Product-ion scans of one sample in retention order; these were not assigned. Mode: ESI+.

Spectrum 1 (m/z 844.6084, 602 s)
MZ: 117.0959; 175.1380; 389.2690; 447.3071; 505.3527; 563.3943; 621.4329; 679.4819; 737.5266; 831.3345; 831.5790; 841.6044; 841.9421; 842.0845; 842.2795; 842.3373; 842.5906; 842.8421; 843.0942; 844.6094
Rel. Int.: 5; 6; 5; 6; 7; 6; 5; 7; 7; 5; 5; 11; 12; 12; 12; 21; 24; 14; 11; 1000

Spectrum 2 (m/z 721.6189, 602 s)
MZ: 702.9954; 703.2527; 703.4965; 703.7472; 719.5124; 719.6224; 720.0140; 721.6183
Rel. Int.: 14; 14; 12; 6; 16; 8; 8; 1000

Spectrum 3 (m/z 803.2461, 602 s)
MZ: 380.2573; 409.2771; 438.3033; 467.3236; 496.3447; 496.8479; 525.3703; 745.1993; 772.5421; 783.5513; 783.8023; 784.0501; 784.2983; 784.5577; 799.5575; 800.2368; 800.5746; 800.8945; 801.0638; 801.2399; 801.5599; 803.2481
Rel. Int.: 17; 19; 17; 19; 14; 17; 21; 16; 20; 44; 64; 46; 54; 15; 16; 18; 49; 14; 15; 16; 69; 1000

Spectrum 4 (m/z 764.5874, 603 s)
MZ: 226.9620; 744.8685; 745.2042; 745.5394; 745.8691; 746.2076; 750.5225; 750.7816; 751.0316; 751.2831; 751.5330; 752.1151; 760.9188; 761.2881; 761.5365; 761.7875; 762.0367; 762.2892; 762.5416; 762.7902; 763.0362; 764.5878
Rel. Int.: 63; 519; 574; 381; 177; 73; 102; 131; 172; 92; 75; 65; 97; 75; 827; 807; 877; 568; 309; 131; 74; 1000

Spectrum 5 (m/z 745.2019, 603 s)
MZ: 262.2628; 263.2642; 409.2802; 467.3264; 496.3427; 544.5280; 725.0157; 725.2609; 725.5131; 725.7607; 725.8550; 726.1926; 734.1113; 734.3058; 741.8505; 742.5214; 742.7153; 742.9130; 743.1143; 743.3087; 743.5194; 745.2033
Rel. Int.: 56; 14; 19; 12; 11; 18; 15; 23; 47; 17; 26; 15; 11; 14; 12; 13; 24; 31; 44; 21; 33; 1000

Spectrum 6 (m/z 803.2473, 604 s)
MZ: 175.1390; 380.2569; 409.2824; 467.3297; 496.3452; 745.5442; 783.5545; 783.7993; 784.0517; 784.3040; 784.5535; 784.7979; 787.5576; 799.5488; 800.2302; 800.5703; 800.9074; 801.0472; 801.5767; 803.2476
Rel. Int.: 16; 16; 17; 20; 20; 20; 35; 58; 75; 36; 23; 16; 21; 19; 15; 39; 27; 18; 59; 1000

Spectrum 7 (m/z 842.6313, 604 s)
MZ: 117.0961; 157.1099; 157.1283; 175.1401; 186.1315; 233.1847; 389.2613; 447.3085; 505.3505; 563.3936; 621.4354; 679.4805; 680.4833; 737.5203; 795.5607; 831.3315; 838.5949; 838.8418; 839.0896; 839.3345; 839.5851; 840.5885
Rel. Int.: 602; 383; 421; 471; 481; 330; 487; 671; 908; 783; 782; 710; 319; 502; 475; 324; 498; 610; 636; 619; 1000; 448

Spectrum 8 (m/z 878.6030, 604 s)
MZ: 842.3369; 843.6027; 844.6083; 845.1113; 845.6122; 846.1133; 846.6164; 851.9457; 852.2782; 852.6171; 852.9615; 874.9542; 875.1063; 875.3603; 875.6308; 875.8585; 875.9606; 876.2888; 876.3545; 876.6360; 876.9671; 878.6154
Rel. Int.: 25; 34; 1000; 941; 544; 224; 59; 50; 51; 51; 26; 23; 41; 47; 60; 38; 69; 50; 22; 31; 26; 53

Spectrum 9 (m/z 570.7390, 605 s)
MZ: 226.9624; 389.2663; 409.2858; 505.3578; 570.7380
Rel. Int.: 6; 7; 6; 8; 1000

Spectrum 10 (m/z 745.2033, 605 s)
MZ: 262.2635; 389.2655; 409.2821; 438.3014; 467.3232; 496.3458; 525.3707; 725.0095; 725.2606; 725.5188; 725.8525; 726.1923; 734.1087; 737.5275; 742.5264; 742.7130; 742.9106; 743.0316; 743.1089; 743.3124; 743.5244; 745.2053
Rel. Int.: 42; 11; 14; 15; 15; 17; 12; 12; 10; 30; 23; 11; 11; 11; 15; 22; 32; 11; 34; 21; 29; 1000

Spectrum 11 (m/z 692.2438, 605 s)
MZ: 216.9323; 226.9584; 463.3629; 577.3936; 679.4640; 688.9816; 689.0961; 689.2396; 689.4761; 689.5370; 689.7288; 690.1635; 690.2250; 690.4889; 692.2424
Rel. Int.: 50; 113; 34; 29; 30; 51; 30; 57; 51; 56; 33; 47; 64; 79; 1000

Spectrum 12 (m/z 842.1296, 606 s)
MZ: 99.0836; 117.0961; 175.1387; 186.1314; 226.9603; 389.2635; 447.3061; 505.3522; 563.3939; 621.4391; 679.4794; 737.5229; 738.5280; 838.2823; 838.5897; 838.8347; 839.0841; 839.2535; 839.3360; 839.5905; 839.9834; 840.5927
Rel. Int.: 489; 712; 498; 619; 561; 627; 836; 914; 685; 631; 756; 573; 387; 598; 1000; 937; 881; 398; 657; 957; 402; 822

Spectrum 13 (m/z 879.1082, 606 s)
MZ: 842.0912; 843.6019; 844.1089; 844.6107; 845.0187; 845.1114; 845.6138; 846.1155; 846.6149; 847.1129; 852.6146; 875.1152; 875.3705; 875.6207; 875.8788; 875.9553; 876.1161; 876.2856; 876.6265; 876.9653; 877.2829; 879.1213
Rel. Int.: 27; 29; 30; 1000; 42; 857; 503; 213; 70; 27; 32; 27; 39; 106; 35; 51; 40; 48; 63; 40; 25; 27

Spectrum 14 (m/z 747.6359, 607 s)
MZ: 744.8701; 745.2047; 745.5395; 745.8733; 747.6354
Rel. Int.: 767; 1000; 731; 376; 130

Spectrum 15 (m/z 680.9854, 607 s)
MZ: 216.9309; 337.1185; 338.1197; 365.1496; 366.1534; 401.2445; 497.3471; 677.3632; 677.4802; 677.7346; 677.8613; 677.9842; 678.1489; 678.2636; 678.4805; 678.6689; 678.8705; 678.9717; 679.0676; 679.2148; 679.4796; 680.9855
Rel. Int.: 34; 391; 45; 1000; 211; 32; 33; 37; 109; 68; 65; 94; 35; 107; 177; 151; 112; 45; 95; 65; 192; 476

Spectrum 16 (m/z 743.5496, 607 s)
MZ: 409.2798; 438.3094; 467.3238; 467.8301; 496.3471; 525.3715; 554.3910; 725.0112; 725.2634; 725.5146; 725.8529; 734.3093; 737.5297; 739.7722; 740.0235; 740.1091; 740.1816; 740.2725; 740.5267; 740.7788; 741.5187; 741.6050
Rel. Int.: 148; 184; 211; 141; 331; 180; 175; 224; 374; 490; 176; 150; 176; 658; 1000; 202; 158; 877; 626; 253; 201; 183

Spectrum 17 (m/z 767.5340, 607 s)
MZ: 226.9595; 744.8686; 745.2031; 745.5391; 745.8727; 746.2062; 750.5278; 750.7817; 751.0341; 751.2825; 751.5292; 751.7273; 751.9241; 752.1190; 752.3176; 764.5507; 764.7933; 765.0350; 765.2878; 765.5449; 765.6464; 765.7837
Rel. Int.: 109; 902; 1000; 740; 388; 139; 119; 160; 155; 125; 98; 91; 89; 75; 51; 112; 59; 87; 64; 163; 205; 53

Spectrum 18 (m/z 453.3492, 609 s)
MZ: 184.8963; 187.0445; 188.0477; 205.0551; 252.8849; 453.3503
Rel. Int.: 39; 1000; 104; 101; 43; 228

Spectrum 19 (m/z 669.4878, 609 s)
MZ: 158.9726; 226.9584; 264.2735; 325.2118; 655.9498; 665.9738; 666.2245; 666.4783; 666.5510; 666.6591; 666.7220; 666.8548; 666.9750; 667.0675; 667.2123; 667.4683; 667.5649; 667.6519; 667.7979; 667.9498; 669.4890
Rel. Int.: 23; 45; 34; 18; 15; 50; 92; 144; 38; 38; 120; 34; 87; 50; 46; 78; 65; 19; 51; 17; 1000

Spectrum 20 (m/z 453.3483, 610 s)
MZ: 90.9796; 187.0435; 188.0470; 205.0547; 453.3499
Rel. Int.: 60; 1000; 128; 54; 266

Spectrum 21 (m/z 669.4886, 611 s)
MZ: 90.9820; 158.9686; 226.9607; 265.9722; 655.4587; 655.7131; 665.9802; 666.2324; 666.4784; 666.6575; 666.7291; 666.8598; 666.9760; 667.0602; 667.2216; 667.4683; 667.5349; 667.5707; 667.6708; 667.8270; 667.9675; 669.4866
Rel. Int.: 22; 36; 72; 33; 21; 19; 110; 129; 217; 44; 74; 66; 89; 43; 51; 106; 58; 61; 29; 29; 24; 1000

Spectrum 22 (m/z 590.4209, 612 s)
MZ: 142.9444; 333.2891; 447.3092; 587.4307; 587.5670; 588.4366; 588.5737; 588.8209; 590.4199
Rel. Int.: 12; 17; 10; 7; 31; 13; 22; 5; 1000

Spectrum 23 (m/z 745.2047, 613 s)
MZ: 175.1387; 389.2630; 409.2827; 438.3032; 447.3053; 467.3250; 496.3444; 496.8486; 505.3535; 525.3685; 525.8713; 563.3936; 621.4394; 725.2639; 725.5143; 737.5240; 742.7181; 742.9097; 743.1141; 743.3173; 743.5169; 745.2042
Rel. Int.: 7; 6; 14; 13; 8; 15; 8; 6; 7; 9; 6; 6; 8; 9; 10; 7; 10; 15; 14; 11; 14; 1000

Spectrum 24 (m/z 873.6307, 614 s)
MZ: 117.0951; 186.1315; 447.3106; 505.3489; 563.3917; 621.4407; 679.4800; 737.5240; 795.5675; 851.6145; 851.9520; 852.2794; 852.6193; 853.3494; 853.5963; 870.2943; 870.6169; 870.9649; 871.2872; 871.6066; 873.6309
Rel. Int.: 6; 6; 7; 5; 7; 8; 7; 7; 5; 9; 17; 12; 7; 6; 5; 6; 5; 6; 7; 14; 1000

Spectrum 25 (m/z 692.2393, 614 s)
MZ: 158.9706; 216.9325; 226.9602; 438.2985; 463.3717; 465.3883; 519.3557; 583.4106; 678.2802; 678.4622; 688.4866; 688.7316; 688.9877; 689.2281; 689.4933; 689.9777; 690.5037; 690.6942; 692.2416
Rel. Int.: 28; 68; 112; 28; 39; 88; 26; 38; 25; 39; 27; 39; 26; 28; 61; 34; 54; 24; 1000

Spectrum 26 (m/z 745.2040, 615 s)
MZ: 117.0950; 409.2805; 438.3023; 438.8036; 447.3069; 467.3241; 467.8276; 496.3458; 496.8480; 525.3668; 563.3938; 679.4833; 725.5121; 728.5210; 728.7726; 737.5254; 742.7111; 742.9130; 743.1108; 743.3138; 743.5165; 745.2037
Rel. Int.: 6; 10; 10; 7; 8; 10; 7; 9; 7; 9; 6; 7; 8; 6; 8; 7; 10; 16; 14; 14; 14; 1000

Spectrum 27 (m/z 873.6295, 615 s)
MZ: 447.3072; 505.3499; 563.3959; 621.4362; 679.4807; 737.5279; 851.6176; 851.9538; 852.2813; 853.6081; 871.2899; 871.6140; 873.6312
Rel. Int.: 6; 6; 6; 7; 8; 5; 5; 10; 6; 6; 6; 10; 1000

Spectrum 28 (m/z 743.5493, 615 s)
MZ: 380.2610; 409.2810; 438.3035; 447.3106; 467.3279; 467.8244; 496.3448; 525.3677; 554.3879; 583.4088; 725.2610; 725.5126; 728.7679; 737.5284; 739.7720; 739.8918; 740.0209; 740.1094; 740.2742; 740.5204; 740.7740; 741.0191
Rel. Int.: 152; 247; 303; 188; 300; 165; 192; 170; 158; 164; 172; 179; 192; 175; 672; 154; 1000; 200; 830; 619; 195; 168

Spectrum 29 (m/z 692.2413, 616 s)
MZ: 158.9721; 216.9309; 226.9628; 463.3667; 465.3884; 496.3435; 554.3914; 612.4340; 688.9825; 689.1609; 689.5078; 689.9919; 690.0786; 690.1868; 690.2836; 690.4896; 692.2416
Rel. Int.: 25; 78; 85; 31; 84; 25; 30; 25; 36; 24; 73; 27; 44; 24; 33; 71; 1000

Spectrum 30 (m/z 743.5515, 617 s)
MZ: 380.2594; 409.2817; 438.3027; 467.3269; 496.3482; 496.8482; 525.3684; 554.3865; 621.4415; 679.4824; 725.2679; 728.7629; 729.0144; 737.5204; 739.7720; 739.9218; 740.0255; 740.1833; 740.2750; 740.5231; 740.7756; 741.5298
Rel. Int.: 146; 195; 281; 149; 236; 123; 153; 164; 119; 124; 141; 128; 163; 144; 687; 141; 1000; 163; 943; 560; 136; 160

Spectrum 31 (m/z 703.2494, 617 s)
MZ: 90.9801; 158.9711; 226.9602; 362.9394; 365.1472; 438.3015; 467.3247; 687.0750; 687.6786; 691.9846; 699.5048; 699.8585; 700.0032; 700.2410; 700.3751; 700.4948; 700.5519; 700.9827; 701.1661; 701.2344; 701.5075; 703.2488
Rel. Int.: 44; 81; 304; 35; 109; 38; 34; 37; 46; 46; 78; 37; 92; 41; 39; 45; 55; 47; 36; 40; 118; 1000

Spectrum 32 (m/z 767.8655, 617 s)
MZ: 226.9612; 744.8693; 745.2040; 745.4424; 745.5385; 745.8720; 746.2084; 746.5415; 750.5250; 750.7802; 751.0339; 751.2812; 751.5268; 751.7180; 764.2175; 764.5413; 764.7905; 764.8816; 765.0422; 765.5335; 765.6346; 765.9088
Rel. Int.: 69; 836; 1000; 31; 672; 324; 194; 62; 70; 123; 70; 51; 47; 35; 34; 54; 32; 43; 40; 60; 66; 37

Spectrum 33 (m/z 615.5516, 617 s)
MZ: 158.9700; 216.9280; 226.9588; 305.2570; 317.1825; 333.2886; 334.2897; 590.0241; 590.0836; 590.4218; 590.7537; 591.0869; 591.4255; 612.3332; 612.4356; 612.5115; 613.4540; 613.5238; 613.9362; 615.5526
Rel. Int.: 23; 50; 33; 27; 16; 106; 31; 15; 325; 364; 142; 84; 17; 17; 21; 15; 24; 25; 17; 1000

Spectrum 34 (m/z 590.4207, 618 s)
MZ: 389.2633; 447.3109; 587.5667; 590.4206
Rel. Int.: 5; 8; 10; 1000

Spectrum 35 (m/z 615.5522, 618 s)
MZ: 158.9727; 216.9311; 218.9282; 226.9602; 305.2583; 317.1895; 333.2889; 334.2870; 411.3800; 590.0027; 590.0857; 590.4200; 590.7537; 591.0862; 591.4194; 612.3289; 612.4275; 612.5087; 612.9200; 613.4283; 613.5208; 615.5519
Rel. Int.: 18; 47; 16; 33; 21; 34; 91; 16; 15; 24; 353; 440; 221; 74; 22; 15; 26; 22; 22; 21; 39; 1000

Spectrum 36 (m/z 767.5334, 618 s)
MZ: 226.9605; 744.8696; 745.2051; 745.5398; 745.8736; 746.2111; 746.5339; 750.5323; 750.7853; 751.0324; 751.2826; 751.5229; 763.8770; 764.2142; 764.5515; 764.8845; 765.0416; 765.2896; 765.5365; 765.6188; 765.7726; 767.5274
Rel. Int.: 59; 938; 1000; 862; 443; 185; 42; 87; 94; 97; 97; 51; 37; 71; 114; 67; 52; 50; 87; 81; 39; 67

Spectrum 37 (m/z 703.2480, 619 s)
MZ: 158.9711; 226.9609; 362.9405; 365.1486; 467.3239; 496.3441; 554.3915; 681.4770; 687.2723; 687.4833; 692.2482; 699.5051; 699.7403; 699.8433; 699.8730; 700.0117; 700.5126; 701.2271; 701.4279; 701.5148; 703.2484
Rel. Int.: 64; 271; 53; 93; 27; 31; 35; 32; 33; 57; 42; 88; 46; 33; 37; 97; 128; 50; 33; 123; 1000

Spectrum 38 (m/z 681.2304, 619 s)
MZ: 337.1156; 338.1175; 365.1487; 366.1532; 590.4897; 677.5300; 677.5880; 677.8651; 677.9803; 678.2276; 678.2698; 678.4743; 678.5342; 678.5935; 678.6691; 678.8743; 678.9791; 679.0746; 679.4844; 679.5727; 679.7142; 681.2334
Rel. Int.: 383; 82; 722; 136; 50; 205; 319; 47; 61; 71; 61; 317; 463; 419; 244; 164; 54; 186; 227; 769; 57; 1000

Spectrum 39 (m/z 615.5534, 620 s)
MZ: 158.9670; 216.9312; 226.9591; 305.2544; 317.1816; 331.2035; 333.2882; 334.2923; 411.3775; 590.0864; 590.4225; 590.7511; 591.0814; 612.3337; 612.5085; 612.9319; 613.4349; 615.5527
Rel. Int.: 19; 25; 21; 24; 58; 15; 96; 39; 38; 214; 186; 105; 46; 13; 32; 13; 20; 1000

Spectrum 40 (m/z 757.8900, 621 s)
MZ: 117.0959; 371.2557; 380.2610; 389.2657; 409.2816; 438.3038; 447.3087; 467.3267; 496.3476; 505.3513; 525.3709; 525.8719; 563.3986; 621.4399; 679.4812; 737.5272; 739.5241; 739.7742; 740.0193; 740.2743; 754.5350; 755.5297
Rel. Int.: 480; 392; 501; 521; 616; 666; 652; 871; 536; 563; 571; 399; 448; 607; 579; 770; 742; 1000; 639; 599; 838; 468

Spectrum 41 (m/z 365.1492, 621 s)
MZ: 90.9803; 105.0376; 158.9703; 226.9601; 365.1497
Rel. Int.: 554; 47; 506; 172; 1000

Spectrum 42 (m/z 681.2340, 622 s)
MZ: 337.1164; 338.1232; 365.1479; 366.1558; 435.2965; 436.3023; 590.4984; 677.4758; 677.5354; 677.5906; 677.7305; 677.9764; 678.2742; 678.4732; 678.5338; 678.5933; 678.7177; 678.8793; 679.0686; 679.2640; 679.5721; 681.2333
Rel. Int.: 285; 73; 577; 113; 71; 59; 67; 73; 387; 744; 52; 43; 77; 259; 704; 807; 52; 86; 96; 51; 938; 1000

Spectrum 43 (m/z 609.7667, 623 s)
MZ: 90.9814; 132.9919; 226.9607; 240.9258; 267.1667; 505.3502; 590.0770; 590.4222; 590.7609; 606.4194; 606.4573; 607.4070; 607.5373; 607.9232; 608.1859; 609.7673
Rel. Int.: 14; 19; 16; 13; 13; 20; 38; 37; 24; 13; 15; 22; 24; 27; 56; 1000

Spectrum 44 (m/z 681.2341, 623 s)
MZ: 337.1148; 338.1233; 365.1479; 366.1533; 410.2714; 435.2965; 438.3085; 591.4985; 677.5906; 677.7278; 678.2766; 678.4711; 678.5349; 678.5925; 678.6722; 678.8738; 678.9805; 679.0673; 679.2725; 679.4808; 679.5738; 681.2340
Rel. Int.: 238; 112; 420; 102; 36; 66; 35; 37; 726; 36; 87; 192; 423; 943; 149; 98; 44; 57; 36; 186; 946; 1000

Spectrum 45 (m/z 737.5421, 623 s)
MZ: 117.0956; 226.9585; 380.2605; 409.2812; 438.2990; 447.3063; 467.3260; 496.3476; 496.8485; 717.7614; 718.0137; 722.6922; 725.3015; 725.5064; 733.9052; 734.1110; 734.3115; 734.5092; 734.7120; 735.5214; 735.7758; 736.0152
Rel. Int.: 274; 316; 290; 424; 522; 233; 528; 363; 290; 314; 254; 257; 381; 237; 375; 1000; 753; 948; 410; 524; 286; 508

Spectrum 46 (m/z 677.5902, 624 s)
MZ: 158.9686; 337.1176; 365.1476; 366.1505; 435.3037; 447.3011; 447.3712; 482.3372; 590.4885; 673.9847; 674.4743; 675.2708; 675.4857; 675.5898; 675.8232; 677.5892
Rel. Int.: 13; 91; 211; 33; 18; 14; 22; 11; 11; 13; 14; 12; 27; 50; 12; 1000

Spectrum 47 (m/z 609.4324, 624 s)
MZ: 129.9944; 226.9607; 447.3050; 505.3555; 590.0918; 590.4193; 590.7507; 606.4514; 607.4011; 607.5632; 609.4330
Rel. Int.: 9; 9; 9; 8; 11; 10; 6; 9; 7; 11; 1000

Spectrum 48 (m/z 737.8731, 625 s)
MZ: 117.0951; 226.9604; 380.2584; 409.2837; 438.3050; 447.3065; 467.3264; 496.3463; 505.3497; 525.3691; 554.3900; 725.3057; 725.5048; 725.7067; 734.1077; 734.3019; 734.5104; 734.7043; 734.9068; 735.5283; 736.0198; 736.2574
Rel. Int.: 432; 398; 584; 535; 777; 498; 490; 733; 454; 705; 467; 439; 759; 364; 524; 789; 1000; 489; 394; 530; 613; 617

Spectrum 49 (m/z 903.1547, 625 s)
MZ: 117.0950; 157.1301; 226.9600; 447.3089; 505.3495; 563.3915; 679.4824; 873.6321; 874.1260; 880.6419; 899.6461; 899.9789; 900.3144; 900.6451; 900.8833; 900.9821; 901.1305; 901.3184; 901.3774; 901.5185; 901.6463; 903.1544
Rel. Int.: 10; 8; 13; 9; 10; 8; 10; 18; 17; 10; 16; 16; 95; 171; 34; 120; 36; 70; 20; 9; 88; 1000

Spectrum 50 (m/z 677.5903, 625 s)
MZ: 226.9584; 265.9746; 337.1169; 338.1172; 365.1475; 366.1526; 435.2957; 447.3753; 467.3203; 583.4102; 674.2257; 674.4629; 674.7089; 675.5281; 675.5840; 677.5903
Rel. Int.: 8; 8; 77; 19; 115; 36; 9; 33; 8; 11; 9; 9; 9; 28; 32; 1000

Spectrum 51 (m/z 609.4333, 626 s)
MZ: 158.9698; 389.2608; 438.3040; 447.3048; 505.3552; 607.4961; 609.4327
Rel. Int.: 6; 7; 6; 8; 6; 7; 1000

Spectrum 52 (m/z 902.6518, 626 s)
MZ: 226.9610; 389.2668; 505.3479; 563.3932; 621.4353; 679.4878; 737.5187; 795.5637; 880.6390; 880.9768; 890.1155; 898.9813; 899.3070; 899.6511; 899.9819; 900.3088; 900.5531; 900.6443; 900.8733; 900.9821; 901.1324; 902.6523
Rel. Int.: 7; 5; 5; 7; 7; 8; 9; 6; 6; 6; 6; 8; 8; 13; 13; 70; 6; 91; 20; 74; 24; 1000

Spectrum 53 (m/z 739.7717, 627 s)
MZ: 351.2387; 380.2591; 389.2656; 409.2807; 438.3029; 438.8043; 447.3086; 467.3276; 467.8245; 496.3459; 496.8481; 505.3480; 525.3665; 525.8706; 554.3922; 563.3962; 679.4805; 725.5040; 736.5200; 737.5217; 738.0214; 739.7735
Rel. Int.: 97; 156; 129; 204; 279; 106; 155; 245; 95; 309; 125; 95; 166; 113; 155; 95; 99; 97; 126; 342; 110; 1000

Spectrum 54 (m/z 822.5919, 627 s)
MZ: 226.9589; 802.9145; 803.2366; 803.5764; 807.3513; 807.5635; 809.0742; 809.3181; 809.5677; 809.8153; 819.3300; 819.5843; 819.8265; 819.9222; 820.0759; 820.2595; 820.3235; 820.5767; 820.8282; 820.9189; 821.0766; 822.5941
Rel. Int.: 36; 91; 75; 84; 38; 36; 51; 106; 97; 42; 53; 88; 88; 50; 254; 72; 490; 556; 353; 62; 226; 1000

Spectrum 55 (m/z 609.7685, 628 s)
MZ: 389.2667; 447.3070; 505.3500; 608.1916; 609.7683
Rel. Int.: 7; 7; 6; 6; 1000

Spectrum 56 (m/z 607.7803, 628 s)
MZ: 226.9603; 265.9744; 389.2685; 409.2857; 438.3020; 447.3066; 467.3249; 505.3511; 525.3727; 563.3978; 604.5502; 605.4535; 605.5524
Rel. Int.: 572; 622; 488; 320; 528; 1000; 315; 622; 323; 867; 691; 876; 593

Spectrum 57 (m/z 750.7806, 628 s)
MZ: 734.1075; 734.3141; 734.5118; 737.5148; 739.7805; 740.3112; 746.8761; 747.0184; 747.1965; 747.2764; 747.5427; 747.6352; 747.8757; 748.0214; 748.2657; 748.5330; 748.6396; 748.7769; 748.9119; 749.1196; 749.2110; 750.7805
Rel. Int.: 40; 75; 51; 54; 45; 41; 58; 53; 43; 64; 146; 814; 52; 52; 67; 63; 396; 49; 74; 72; 52; 1000

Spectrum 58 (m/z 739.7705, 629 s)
MZ: 380.2624; 389.2658; 409.2824; 409.7835; 438.3026; 438.8052; 447.3073; 467.3251; 467.8256; 496.3512; 525.3660; 525.8748; 554.3881; 554.8934; 583.4125; 679.4808; 725.4996; 725.7105; 736.5131; 737.5244; 737.6180; 739.7731
Rel. Int.: 96; 106; 181; 125; 218; 100; 134; 298; 120; 175; 202; 109; 104; 94; 105; 127; 98; 99; 178; 280; 105; 1000

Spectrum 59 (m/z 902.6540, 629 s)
MZ: 117.0959; 175.1408; 186.1314; 447.3077; 505.3494; 563.3918; 621.4395; 679.4840; 737.5278; 795.5693; 899.9879; 900.3128; 900.6459; 900.8823; 900.9814; 901.1244; 902.6533
Rel. Int.: 6; 5; 5; 6; 8; 6; 9; 8; 7; 5; 5; 34; 49; 13; 41; 10; 1000

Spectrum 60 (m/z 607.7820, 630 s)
MZ: 117.0952; 129.9953; 265.9738; 313.2079; 380.2600; 389.2654; 409.2830; 438.3076; 447.3070; 467.3216; 505.3517; 525.3701; 563.3958; 604.4822; 604.5203; 605.4683
Rel. Int.: 344; 369; 479; 385; 572; 775; 566; 565; 1000; 371; 912; 358; 595; 430; 340; 646

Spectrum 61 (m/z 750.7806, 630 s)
MZ: 117.0955; 409.2828; 725.5048; 734.1064; 734.3069; 734.5128; 737.5294; 739.5275; 747.0219; 747.2017; 747.2789; 747.5291; 747.6354; 747.8654; 748.0304; 748.5291; 748.6382; 748.7812; 748.9136; 749.0228; 749.1095; 750.7798
Rel. Int.: 36; 37; 44; 58; 52; 79; 36; 39; 50; 50; 77; 161; 513; 47; 40; 103; 307; 41; 74; 54; 39; 1000

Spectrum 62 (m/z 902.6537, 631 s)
MZ: 389.2652; 447.3050; 505.3540; 563.3936; 621.4376; 679.4819; 737.5215; 899.6392; 900.3148; 900.6456; 900.8824; 900.9819; 901.1298; 902.6528
Rel. Int.: 6; 7; 8; 9; 7; 8; 7; 6; 32; 46; 8; 30; 9; 1000

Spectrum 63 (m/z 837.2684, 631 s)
MZ: 226.9606; 362.9361; 816.8224; 820.0737; 820.3170; 820.5781; 820.8267; 821.0717; 833.5920; 833.9310; 833.9647; 834.1011; 834.1612; 834.2468; 834.5825; 834.8301; 834.9188; 835.0903; 835.2648; 835.3129; 835.5857; 837.2729
Rel. Int.: 76; 34; 38; 45; 96; 76; 76; 45; 46; 37; 37; 33; 44; 54; 86; 35; 53; 70; 44; 39; 77; 1000

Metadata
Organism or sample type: Homo sapiens
Mass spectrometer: impact
Clinical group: type 1 diabetes
Method: C18 reverse phase, positive ESI, Bruker Maxis Impact
Material: feces
Extract: methanol-water (1:1)
Data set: SEED Grants - - Fecal
Tags: GNPS, SEED Grants, Metabolomics, Fecal
